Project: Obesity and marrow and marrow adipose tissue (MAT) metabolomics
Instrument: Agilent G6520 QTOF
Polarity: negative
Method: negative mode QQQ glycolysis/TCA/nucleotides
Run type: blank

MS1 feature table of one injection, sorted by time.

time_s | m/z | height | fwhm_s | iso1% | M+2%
1716 | 500.3 | 2.6e2 | 7 | - | -
1717 | 449.3 | 4.1e2 | 10 | - | -
1718 | 673.3 | 5.4e2 | 26 | - | -
1718 | 171.1 | 5.0e2 | 14 | - | -
1718 | 329.0 | 4.9e2 | 20 | - | -
1718 | 471.3 | 4.0e2 | 32 | - | -
1718 | 475.3 | 3.4e2 | 24 | - | -
1718 | 275.0 | 3.0e2 | 9 | - | -
1719 | 282.3 | 5.7e2 | 17 | - | -
1719 | 253.0 | 5.7e2 | 141 | - | -
1719 | 297.1 | 4.3e2 | 7 | - | -
1720 | 130.1 | 3.9e2 | 17 | - | -
1720 | 424.9 | 3.3e2 | 7 | - | -
1720 | 288.1 | 3.1e2 | 17 | - | -
1720 | 681.3 | 3.0e2 | 20 | - | -
1721 | 214.9 | 4.4e2 | 11 | - | -
1721 | 331.1 | 3.6e2 | 35 | - | -
1723 | 332.9 | 4.7e2 | 114 | - | -
1723 | 261.1 | 4.0e2 | 6 | - | -
1723 | 514.3 | 3.6e2 | 20 | - | -
1723 | 171.1 | 3.6e2 | 12 | - | -
1724 | 136.9 | 4.0e2 | 26 | - | -
1724 | 727.4 | 3.5e2 | 11 | - | -
1726 | 367.9 | 5.0e2 | 69 | - | -
1726 | 445.2 | 4.0e2 | 18 | - | -
1726 | 697.3 | 2.7e2 | 9 | - | -
1726 | 579.3 | 2.4e2 | 7 | - | -
1727 | 447.3 | 3.8e2 | 45 | - | -
1727 | 251.0 | 3.7e2 | 16 | - | -
1727 | 388.1 | 3.5e2 | 8 | - | -
1727 | 500.3 | 3.4e2 | 16 | - | -
1728 | 287.1 | 3.3e2 | 15 | - | -
1729 | 516.3 | 4.1e2 | 62 | - | -
1729 | 445.2 | 3.9e2 | 17 | - | -
1731 | 490.8 | 4.6e2 | 55 | - | -
1731 | 112.1 | 4.5e2 | 23 | - | -
1732 | 403.0 | 5.6e2 | 133 | - | -
1732 | 444.9 | 4.9e2 | 34 | - | -
1732 | 368.9 | 3.8e2 | 42 | - | -
1732 | 673.3 | 3.1e2 | 8 | - | -
1732 | 546.3 | 3.0e2 | 10 | - | -
1733 | 727.4 | 3.7e2 | 15 | - | -
1733 | 405.0 | 2.6e2 | 4 | - | -
1736 | 491.3 | 4.4e2 | 27 | - | -
1737 | 329.1 | 3.4e2 | 16 | - | -
1738 | 285.1 | 2.8e2 | 19 | - | -
1739 | 269.2 | 4.7e2 | 21 | - | -
1739 | 388.1 | 4.4e2 | 17 | - | -
1739 | 251.0 | 3.6e2 | 46 | - | -
1739 | 130.1 | 3.6e2 | 12 | - | -
1740 | 445.2 | 4.0e2 | 8 | - | -
1741 | 464.3 | 3.4e2 | 19 | - | -
1742 | 527.3 | 5.3e2 | 50 | - | -
1742 | 532.3 | 4.6e2 | 59 | - | -
1742 | 155.9 | 3.7e2 | 33 | - | -
1742 | 112.1 | 3.4e2 | 4 | - | -
1743 | 345.1 | 5.0e2 | 7 | - | -
1744 | 485.3 | 4.4e2 | 28 | - | -
1744 | 316.1 | 3.8e2 | 10 | - | -
1745 | 233.1 | 5.5e2 | 66 | - | -
1745 | 341.0 | 5.3e2 | 22 | - | -
1745 | 449.3 | 4.3e2 | 17 | - | -
1745 | 235.9 | 4.3e2 | 28 | - | -
1745 | 277.1 | 3.0e2 | 6 | - | -
1746 | 472.2 | 5.4e2 | 128 | - | -
1746 | 519.3 | 3.4e2 | 13 | - | -
1746 | 214.9 | 2.9e2 | 12 | - | -
1747 | 231.0 | 5.4e2 | 10 | - | -
1747 | 331.1 | 3.8e2 | 12 | - | -
1747 | 372.1 | 2.8e2 | 9 | - | -
1747 | 401.2 | 2.8e2 | 15 | - | -
1748 | 171.1 | 4.5e2 | 13 | - | -
1749 | 445.1 | 4.4e2 | 16 | - | -
1749 | 389.0 | 2.8e2 | 18 | - | -
1750 | 213.0 | 3.3e2 | 15 | - | -
1750 | 500.3 | 2.9e2 | 7 | - | -
1750 | 533.3 | 2.6e2 | 11 | - | -
1751 | 460.2 | 4.3e2 | 7 | - | -
1751 | 514.3 | 2.7e2 | 11 | - | -
1752 | 208.1 | 3.2e2 | 9 | - | -
1752 | 339.2 | 3.1e2 | 7 | - | -
1754 | 727.4 | 3.2e2 | 9 | - | -
1754 | 459.3 | 2.7e2 | 7 | - | -
1755 | 331.1 | 2.9e2 | 12 | - | -
1757 | 231.0 | 4.9e2 | 15 | - | -
1757 | 697.3 | 3.3e2 | 30 | - | -
1758 | 277.1 | 3.5e2 | 7 | - | -
1758 | 130.1 | 3.2e2 | 12 | - | -
1759 | 456.8 | 4.9e2 | 45 | - | -
1759 | 673.3 | 3.4e2 | 5 | - | -
1759 | 350.9 | 3.0e2 | 30 | - | -
1760 | 293.2 | 4.8e2 | 50 | - | -
1760 | 136.9 | 4.7e2 | 50 | - | -
1760 | 171.1 | 3.5e2 | 9 | - | -
1761 | 329.0 | 4.1e2 | 19 | - | -
1762 | 445.2 | 4.3e2 | 36 | - | -
1762 | 235.9 | 4.1e2 | 16 | - | -
1762 | 424.9 | 2.7e2 | 5 | - | -
1763 | 136.9 | 4.2e2 | 37 | - | -
1763 | 155.9 | 4.1e2 | 10 | - | -
